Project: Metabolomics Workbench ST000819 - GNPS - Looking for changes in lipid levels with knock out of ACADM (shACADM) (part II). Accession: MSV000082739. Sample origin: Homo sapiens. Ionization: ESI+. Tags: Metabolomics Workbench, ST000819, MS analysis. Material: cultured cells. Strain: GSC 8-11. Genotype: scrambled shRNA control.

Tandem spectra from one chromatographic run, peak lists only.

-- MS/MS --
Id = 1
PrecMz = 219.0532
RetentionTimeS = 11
peak_mz Int.
54.9872 443
98.9723 10000
99.9755 216
158.9901 2866
159.0265 3223
203.1344 479

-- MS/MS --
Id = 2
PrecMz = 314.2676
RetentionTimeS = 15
peak_mz Int.
81.0689 473
88.1104 548
91.0518 1357
92.0542 749
93.0681 548
95.0830 606
107.0815 385
121.0962 748
123.1119 371
131.0810 414
135.0749 580
135.1115 518
149.0181 1621
149.0912 499
150.0208 989
153.0845 473
167.1001 385
206.0826 534
219.2029 723
233.2182 535
243.2008 1440
261.2115 2360
279.1895 399
279.2216 10000
281.0421 490
297.1559 916
297.1955 897
297.2318 6987

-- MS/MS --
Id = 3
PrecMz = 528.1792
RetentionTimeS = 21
peak_mz Int.
128.0480 464
160.0365 2537
174.0516 1438
177.0962 211
217.0545 315
218.0355 234
234.0067 249
249.9771 362
263.1102 575
309.1153 4153
335.0916 258
353.1037 10000
392.1111 366
430.0506 201
510.1503 885

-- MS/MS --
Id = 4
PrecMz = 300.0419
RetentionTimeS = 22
peak_mz Int.
218.0392 10000
265.1767 296
267.9745 279
283.1766 738
283.2586 224
300.0417 2534

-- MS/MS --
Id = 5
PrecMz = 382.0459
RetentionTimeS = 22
peak_mz Int.
112.8949 481
116.8962 204
135.9769 254
201.9717 372
218.0380 10000
225.0516 1927
234.0058 479
234.0182 283
249.9860 3018
284.0322 490
284.0894 245
284.1248 8628
299.0095 452
299.9664 277
300.0018 1833
300.0432 2996
300.1336 856
307.9418 306
322.1035 1147
382.0514 2228

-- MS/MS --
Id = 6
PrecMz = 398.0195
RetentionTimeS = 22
peak_mz Int.
218.0380 944
234.0122 10000
249.9856 744
267.9762 202
300.0042 447
300.0417 300
316.0171 3181
398.0170 4392

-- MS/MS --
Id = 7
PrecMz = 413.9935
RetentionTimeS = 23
peak_mz Int.
234.0130 4102
249.9863 10000
316.0161 1821
331.9887 3340
413.9923 4595

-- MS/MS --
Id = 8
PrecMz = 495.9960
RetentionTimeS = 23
peak_mz Int.
136.9400 262
218.0414 487
234.0129 9258
249.9874 10000
250.0448 271
300.0045 424
316.0150 3276
323.9123 290
330.9521 239
331.9893 5986
348.0534 223
382.9572 281
398.0179 3401
413.9911 3057
414.0724 219
495.9953 6982

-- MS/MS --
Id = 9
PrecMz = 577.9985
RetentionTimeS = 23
peak_mz Int.
112.8964 396
136.9391 559
218.0421 254
218.9421 439
234.0129 5205
249.9877 6431
284.1200 267
292.8792 462
294.8850 170
300.0083 949
300.0462 257
300.9534 274
315.9605 281
316.0144 3257
323.9195 196
331.9891 3110
381.9998 174
382.0196 425
397.9129 237
397.9759 237
398.0219 3462
405.9179 239
413.9939 4604
479.7892 433
479.9973 1039
480.0227 833
495.9903 1394
578.0022 10000

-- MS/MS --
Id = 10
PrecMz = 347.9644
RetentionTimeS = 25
peak_mz Int.
249.9869 10000
266.0173 293
347.9636 2161

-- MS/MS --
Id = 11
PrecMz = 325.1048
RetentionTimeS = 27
peak_mz Int.
94.9322 105
136.9415 191
139.0145 132
144.9267 365
160.9015 1691
166.0406 99
166.9494 79
180.0519 299
180.1720 103
195.0391 344
197.0537 108
208.1722 285
209.0575 100
223.1037 161
237.1589 190
242.0366 275
242.1976 144
243.0340 120
243.0670 276
251.0644 98
265.1626 100
290.1973 92
290.2150 79
295.1686 264
308.1589 81
308.2223 324
308.2394 135
325.1022 10000

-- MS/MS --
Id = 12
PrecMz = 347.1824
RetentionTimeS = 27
peak_mz Int.
94.9274 74
120.9717 79
136.9422 140
136.9755 235
138.9730 344
160.8996 103
166.9477 432
172.1322 60
218.9399 136
234.0132 125
248.9519 129
249.0214 64
249.0496 249
258.9651 90
260.8936 66
264.9749 216
265.0798 224
265.1002 100
265.1315 266
265.1767 100
286.9912 155
302.9373 160
302.9766 151
312.1844 72
312.2119 90
312.2493 72
330.1938 250
347.1830 10000

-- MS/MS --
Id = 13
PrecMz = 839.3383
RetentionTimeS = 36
peak_mz Int.
425.1355 3145
453.1666 10000
839.3375 1869

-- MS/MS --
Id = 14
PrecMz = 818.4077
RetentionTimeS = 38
peak_mz Int.
119.0854 902
135.0784 220
267.1205 242
281.1374 543
387.1785 2827
404.2090 1869
415.2104 10000
432.2370 5796
818.4092 4990

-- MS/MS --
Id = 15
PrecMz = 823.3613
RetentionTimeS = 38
peak_mz Int.
409.1617 3103
437.1919 10000
453.1653 434
823.3712 4436

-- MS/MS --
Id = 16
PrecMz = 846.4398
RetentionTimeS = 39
peak_mz Int.
119.0857 985
135.0805 261
281.1370 524
415.2118 10000
432.2379 5366
846.4402 3853

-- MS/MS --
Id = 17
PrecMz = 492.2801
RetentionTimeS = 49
peak_mz Int.
59.0638 228
88.1127 753
102.1300 134
113.0569 152
119.0560 111
184.0709 651
230.2387 155
251.0472 699
307.1104 999
363.0654 140
363.1679 2593
401.1731 98
410.1702 83
419.1193 201
419.2377 2083
433.1906 153
457.1970 87
475.2059 418
475.2353 134
475.2945 4082
492.2817 10000

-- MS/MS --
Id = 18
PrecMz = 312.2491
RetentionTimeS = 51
peak_mz Int.
88.1155 555
91.0564 582
93.0709 444
105.0686 727
109.0671 507
127.1098 589
131.0852 584
144.0634 1656
149.0244 486
155.1090 542
159.1143 549
165.0941 432
183.1011 640
193.1252 570
193.1549 518
221.1169 712
239.1414 443
253.2148 752
267.2035 447
267.2208 753
268.2263 856
277.2148 3552
294.1758 533
294.2124 427
295.1711 3728
295.1880 1015
295.2269 9224
312.2508 10000

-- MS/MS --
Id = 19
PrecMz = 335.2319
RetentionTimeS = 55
peak_mz Int.
59.0629 7438
91.0540 525
149.0255 279
192.0780 237
256.9522 1255
256.9680 1784
275.1603 379
276.9208 285
293.1923 293
294.2433 489
299.2066 592
317.0188 508
317.0283 305
318.1935 407
335.2334 10000

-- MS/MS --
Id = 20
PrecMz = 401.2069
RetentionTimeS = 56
peak_mz Int.
58.8880 166
59.0634 6323
83.0471 131
88.0791 203
88.1148 1447
89.1135 336
89.1207 469
109.1147 151
128.9541 164
249.1814 256
253.8824 172
296.9630 1105
300.2842 188
340.9363 200
340.9558 266
341.0977 599
341.1227 133
342.2680 267
349.2781 992
366.1771 138
366.2950 311
383.1523 282
384.2907 495
384.3179 283
401.2067 10000

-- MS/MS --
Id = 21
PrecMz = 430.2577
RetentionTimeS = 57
peak_mz Int.
88.0777 733
88.1132 7881
115.0753 183
118.1228 296
333.3019 373
372.3051 1033
385.3146 535
395.2923 271
413.2284 623
413.2524 173
413.2873 969
430.2577 10000

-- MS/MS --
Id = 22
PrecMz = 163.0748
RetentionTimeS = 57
peak_mz Int.
51.0248 411
57.0755 174
58.9849 177
77.0420 3298
77.0511 505
85.0845 319
89.0641 652
95.0868 449
102.9709 818
103.0953 175
105.0349 7437
107.0716 834
119.0720 377
120.0793 983
134.0966 333
163.0751 10000

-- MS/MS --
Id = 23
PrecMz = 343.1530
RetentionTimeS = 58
peak_mz Int.
88.1112 227
105.0328 1967
163.0741 10000
196.0958 206
197.0704 248
280.2782 395
282.2707 643
297.1968 203
308.2635 207
325.2918 213
326.1770 585

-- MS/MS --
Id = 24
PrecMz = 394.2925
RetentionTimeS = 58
peak_mz Int.
88.1150 243
89.0582 144
118.1231 298
127.0919 429
133.0873 246
155.1064 114
195.1207 836
229.9392 139
230.9361 139
271.9602 201
331.1806 111
335.2167 4512
359.2981 404
377.1255 237
377.2187 532
377.2722 177
377.3167 815
377.3348 642
394.2935 10000

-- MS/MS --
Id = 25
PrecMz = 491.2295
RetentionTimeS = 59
peak_mz Int.
59.0640 3020
166.0977 112
377.3182 675
409.1701 879
431.2106 1624
432.2024 1355
432.2338 723
474.3851 1798
491.2321 10000

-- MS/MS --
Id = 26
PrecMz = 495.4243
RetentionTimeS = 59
peak_mz Int.
59.0639 811
149.1332 53
184.0720 1893
185.0777 435
385.3133 128
415.2810 133
437.3699 1906
477.3084 95
478.2679 358
478.3008 72
495.4250 10000

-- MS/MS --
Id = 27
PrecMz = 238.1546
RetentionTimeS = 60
peak_mz Int.
58.0689 254
84.0826 1918
88.1107 416
88.1157 468
88.1206 521
98.9740 552
99.9814 499
109.0418 347
112.0511 1292
123.1219 492
137.0352 1289
151.0719 545
155.9788 277
160.0372 842
178.0942 148
196.1060 932
196.1466 1686
196.9172 1400
196.9667 311
203.0898 474
203.0982 158
220.0194 658
220.0864 164
220.0989 823
221.1184 1484
221.1486 4688
221.1891 330
238.1515 10000

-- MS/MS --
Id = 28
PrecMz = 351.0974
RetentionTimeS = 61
peak_mz Int.
59.0640 267
88.1140 218
102.1286 235
127.0873 131
133.1021 335
175.1531 230
196.1455 163
197.1272 244
232.9192 354
244.9258 182
267.1731 379
319.2241 414
333.1857 159
333.2390 212
334.1437 523
334.2897 848
351.1008 10000

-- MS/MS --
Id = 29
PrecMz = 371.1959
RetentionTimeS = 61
peak_mz Int.
59.0632 9126
59.0850 186
103.0879 246
129.0527 756
147.0638 293
194.9288 253
241.1720 376
267.0105 297
268.2641 3865
275.2820 452
308.9501 319
311.1913 427
312.2173 428
325.1725 436
336.2965 634
353.3213 682
371.1965 10000

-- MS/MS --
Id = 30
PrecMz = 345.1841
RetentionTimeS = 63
peak_mz Int.
59.0637 690
91.0555 307
129.0713 1000
131.0849 3540
147.0749 1050
181.0194 1052
193.1593 272
199.0233 552
209.0944 424
222.0926 388
223.1131 1071
233.1407 647
249.1238 309
251.0411 310
251.1456 2140
252.0540 931
262.9736 317
262.9891 724
285.0612 440
285.1669 2374
292.1952 668
303.1452 340
327.2436 354
327.2685 471
328.0132 826
328.0799 10000
328.1884 472
345.1807 5576
